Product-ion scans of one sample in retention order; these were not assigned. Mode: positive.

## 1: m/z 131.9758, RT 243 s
86.096  1.000
87.093  0.099
114.096  0.093
116.065  0.093

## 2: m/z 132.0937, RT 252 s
86.096  1.000
87.099  0.058
91.043  0.046
106.102  0.057
113.962  0.061
117.043  0.055
122.019  0.049

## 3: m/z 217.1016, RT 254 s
128.062  0.575
146.059  1.000
174.192  0.575
175.974  0.500
179.054  0.850
183.114  0.825
192.063  0.500

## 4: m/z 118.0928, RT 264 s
117.069  0.183
117.987  0.071
118.086  1.000
118.261  0.045

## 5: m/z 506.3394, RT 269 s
99.982  0.052
109.025  0.059
262.889  0.052
281.945  0.074
287.032  0.054
289.197  0.049
304.237  0.044
350.875  0.067
351.147  0.044
352.855  0.064
375.003  0.042
380.135  0.049
440.776  0.052
459.965  0.067
462.455  0.069
476.833  0.133
483.496  0.052
487.574  0.049
490.201  0.052
495.016  0.077
499.298  0.057
504.775  0.079
506.336  1.000

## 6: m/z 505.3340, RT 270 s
82.077  0.034
170.874  0.023
189.039  0.018
226.037  0.014
247.092  0.015
252.975  0.030
273.129  0.018
277.829  0.028
279.076  0.022
287.120  0.020
307.814  0.019
320.260  0.025
331.148  0.030
339.679  0.015
350.265  0.019
365.056  0.018
384.103  0.024
414.730  0.013
429.155  0.014
431.034  0.017
436.003  0.023
446.112  0.014
453.237  0.018
455.077  0.013
465.203  0.014
465.280  0.023
473.119  0.015
483.837  0.017
488.799  0.018
488.857  0.018
491.972  0.042
492.984  0.028
502.386  0.017
505.334  1.000

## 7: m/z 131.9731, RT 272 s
86.096  1.000

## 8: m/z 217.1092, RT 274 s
117.072  1.000
133.970  0.512
153.011  0.902
178.063  0.464
211.925  0.512

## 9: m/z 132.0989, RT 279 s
86.096  1.000
87.105  0.143
104.008  0.122
105.033  0.090
132.099  0.189

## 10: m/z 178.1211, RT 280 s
80.944  0.064
91.052  0.201
119.048  0.253
123.080  0.076
172.952  0.087
178.125  1.000

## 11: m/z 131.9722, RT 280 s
86.096  1.000
113.961  0.055
122.019  0.064
131.976  0.062

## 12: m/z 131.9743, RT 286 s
86.097  1.000
105.068  0.066
115.054  0.066

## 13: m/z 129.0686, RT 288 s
84.081  0.062
114.920  0.111
129.069  1.000

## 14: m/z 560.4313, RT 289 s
83.021  0.082
117.090  0.452
159.113  0.055
175.133  0.195
176.135  0.098
195.038  0.055
212.901  0.064
233.176  0.291
233.950  0.050
234.172  0.068
235.181  0.057
236.998  0.073
245.008  0.048
247.783  0.061
261.853  0.064
309.216  0.061
366.252  0.084
367.130  0.048
376.014  0.073
412.226  0.057
426.321  0.048
435.019  0.061
435.053  0.048
496.014  0.048
515.073  0.055
519.002  0.057
528.021  0.057
541.320  0.048
541.398  0.741
542.396  0.252
543.417  0.127
544.732  0.050
547.687  0.050
558.308  0.052
558.360  0.050
558.422  1.000

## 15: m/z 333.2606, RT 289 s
81.074  0.098
83.088  0.151
111.080  0.077
113.094  0.092
119.084  0.172
125.095  0.068
127.115  0.074
137.098  0.117
141.121  0.092
149.132  0.092
159.121  0.083
167.145  0.151
169.131  0.089
169.163  0.071
179.057  0.102
181.158  0.083
183.136  0.074
187.134  0.151
201.152  0.369
202.151  0.092
212.124  0.114
212.148  0.117
249.154  0.065
254.064  0.080
255.223  0.086
279.231  1.000
280.240  0.295
289.048  0.074
295.881  0.089
297.242  0.345
302.949  0.080
308.931  0.068
312.089  0.095
331.100  0.083
331.137  0.126
331.216  0.077

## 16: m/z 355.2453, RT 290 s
89.894  0.096
157.953  0.110
188.962  0.063
231.092  0.073
252.935  0.100
254.864  0.066
293.087  0.076
299.151  0.103
306.062  0.060
314.108  0.053
333.143  0.070
338.211  0.090
351.811  0.056
352.923  0.090
353.167  0.183
353.314  0.083
355.241  1.000

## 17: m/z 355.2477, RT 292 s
91.055  0.052
117.072  0.064
213.987  0.040
217.110  0.042
246.988  0.052
263.202  0.038
269.131  0.058
284.069  0.064
291.125  0.040
293.196  0.036
303.734  0.040
308.015  0.042
308.981  0.076
326.864  0.044
331.035  0.042
339.115  0.050
340.027  0.054
347.683  0.044
349.316  0.034
353.125  0.060
353.187  0.032
355.247  1.000

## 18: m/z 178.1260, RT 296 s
93.067  0.101
97.991  0.067
159.983  0.082
178.124  1.000

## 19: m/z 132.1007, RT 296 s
86.096  1.000
92.054  0.063
122.017  0.051
132.100  0.349

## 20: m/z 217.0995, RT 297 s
119.162  0.102
151.939  0.048
152.900  0.071
156.990  0.107
158.982  0.133
163.088  0.062
178.988  0.065
185.219  0.079
187.068  0.090
204.820  0.090
217.102  1.000

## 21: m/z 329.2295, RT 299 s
98.981  0.256
105.072  0.074
115.090  0.074
137.093  0.054
150.894  0.077
166.214  0.111
172.025  0.101
176.048  0.071
204.898  0.061
204.978  0.081
219.104  0.108
248.978  0.088
250.127  0.061
263.154  0.115
269.976  0.061
272.129  0.081
274.000  0.077
281.959  0.067
327.007  0.118
327.200  0.084
329.232  1.000

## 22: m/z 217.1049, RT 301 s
138.130  0.071
147.115  0.068
163.009  0.122
163.153  0.054
170.008  0.066
185.078  0.046
193.002  0.056
217.104  1.000

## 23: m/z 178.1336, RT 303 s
91.050  0.586
110.053  0.483
118.088  0.483
119.048  1.000
120.055  0.552
129.954  0.776
144.067  0.466
155.973  0.569

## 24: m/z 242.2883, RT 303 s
109.101  0.088
148.081  0.068
161.106  0.079
162.974  0.063
171.019  0.058
198.988  0.090
199.029  0.142
200.129  0.101
214.109  0.068
242.285  1.000

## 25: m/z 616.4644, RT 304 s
117.093  0.255
119.086  0.092
125.991  0.095
155.083  0.111
175.136  0.200
185.950  0.092
186.962  0.178
206.977  0.169
218.145  0.166
229.923  0.132
232.925  0.129
233.168  0.160
243.937  0.240
245.934  0.132
246.917  0.114
266.891  0.126
269.936  0.160
285.944  0.126
305.209  0.108
309.228  0.148
319.196  0.111
331.958  0.117
346.862  0.111
349.964  0.123
359.221  0.108
376.415  0.126
391.972  0.129
394.974  0.102
455.979  0.148
531.954  0.129
538.008  0.098
540.017  0.255
558.024  0.095
599.440  0.277
600.453  0.138
616.457  1.000

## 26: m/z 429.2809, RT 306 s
101.068  0.080
154.933  0.119
189.007  0.047
206.928  0.089
242.830  0.062
250.937  0.065
261.058  0.086
294.159  0.092
295.225  0.083
337.043  0.083
340.799  0.062
341.258  0.077
359.996  0.074
387.233  0.068
394.937  0.065
409.152  0.086
412.287  0.050
429.282  1.000

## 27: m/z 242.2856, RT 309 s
90.974  0.065
113.058  0.044
165.077  0.070
169.059  0.072
180.989  0.052
181.082  0.044
183.097  0.088
213.069  0.049
215.003  0.078
225.148  0.072
226.937  0.090
228.087  0.083
230.048  0.062
230.938  0.054
242.286  1.000

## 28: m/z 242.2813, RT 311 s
85.103  0.077
97.104  0.077
166.063  0.055
215.078  0.065
219.201  0.065
219.853  0.105
242.285  1.000

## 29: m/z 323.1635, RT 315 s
117.069  0.091
135.073  0.077
136.927  0.077
150.895  0.077
154.081  0.072
182.049  0.047
186.930  0.077
189.047  0.052
202.840  0.063
221.080  0.047
235.187  0.061
259.114  0.061
264.172  0.050
265.110  0.077
266.132  0.094
289.171  0.127
304.181  0.055
305.188  0.072
319.365  0.118
323.163  1.000

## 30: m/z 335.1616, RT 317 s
84.961  0.072
117.071  0.106
155.112  0.060
194.986  0.069
209.099  0.069
218.867  0.066
221.015  0.072
227.200  0.163
261.114  0.086
266.977  0.092
274.050  0.054
287.118  0.080
287.319  0.086
301.078  0.120
307.998  0.140
333.085  0.077
333.289  0.072
335.163  1.000

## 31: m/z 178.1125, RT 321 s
119.048  1.000
130.972  0.587

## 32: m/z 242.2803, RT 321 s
143.158  0.081
167.073  0.064
170.007  0.092
195.149  0.047
198.121  0.100
200.930  0.069
213.983  0.057
237.973  0.081
242.283  1.000

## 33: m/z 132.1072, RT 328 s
86.097  1.000
87.097  0.077
113.964  0.151
116.066  0.089
132.103  0.563

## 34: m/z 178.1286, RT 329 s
119.049  1.000
120.048  0.299
121.027  0.377
129.954  0.208
140.998  0.467

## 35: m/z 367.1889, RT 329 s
80.947  0.080
82.943  0.095
109.098  0.062
135.161  0.143
142.918  0.057
146.109  0.179
181.115  0.054
183.103  0.065
198.982  0.086
205.199  0.065
214.890  0.057
237.107  0.098
272.154  0.089
274.904  0.054
281.116  0.101
321.226  0.071
324.013  0.083
324.929  0.068
326.918  0.065
333.245  0.060
337.212  0.122
339.229  0.054
343.218  0.107
351.277  0.068
361.081  0.060
365.133  0.071
365.234  0.074
367.186  1.000

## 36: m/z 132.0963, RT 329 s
86.096  1.000
87.101  0.064
113.956  0.041
118.977  0.051
132.100  0.179

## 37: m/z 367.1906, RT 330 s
117.073  0.035
121.085  0.042
157.126  0.054
159.085  0.053
223.091  0.047
247.167  0.051
251.029  0.022
265.135  0.037
273.215  0.032
284.185  0.047
307.164  0.046
314.020  0.104
327.668  0.050
337.208  0.042
349.255  0.028
351.276  0.036
357.224  0.035
365.109  0.055
365.148  0.083
367.187  1.000

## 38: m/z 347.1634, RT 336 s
87.043  0.071
109.105  0.120
121.066  0.096
125.073  0.083
148.083  0.080
156.050  0.096
180.891  0.065
192.138  0.074
193.051  0.080
195.024  0.062
199.150  0.068
215.113  0.068
227.202  0.049
228.997  0.059
271.188  0.151
277.984  0.086
292.959  0.074
313.215  0.068
313.385  0.062
345.102  0.074
345.189  0.086
347.162  1.000

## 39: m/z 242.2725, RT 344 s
85.103  1.000
111.081  0.343
148.979  0.370
155.976  0.425
183.021  0.384
185.014  0.370
193.008  0.507
221.964  0.575
223.003  0.411
226.750  0.534
227.182  0.329

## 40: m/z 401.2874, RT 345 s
74.931  0.043
95.093  0.103
115.957  0.039
123.116  0.056
134.920  0.071
172.134  0.056
202.249  0.039
222.984  0.054
226.907  0.088
251.120  0.043
254.855  0.058
295.987  0.045
298.865  0.060
336.112  0.047
341.245  0.039
343.180  0.058
351.312  0.056
355.215  0.036
359.248  0.103
381.459  0.103
399.165  0.058
399.312  0.054
401.289  1.000

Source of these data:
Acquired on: maXis
Study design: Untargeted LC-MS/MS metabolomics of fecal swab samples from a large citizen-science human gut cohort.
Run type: blank
Study: AmericanGut3K dataset
Repository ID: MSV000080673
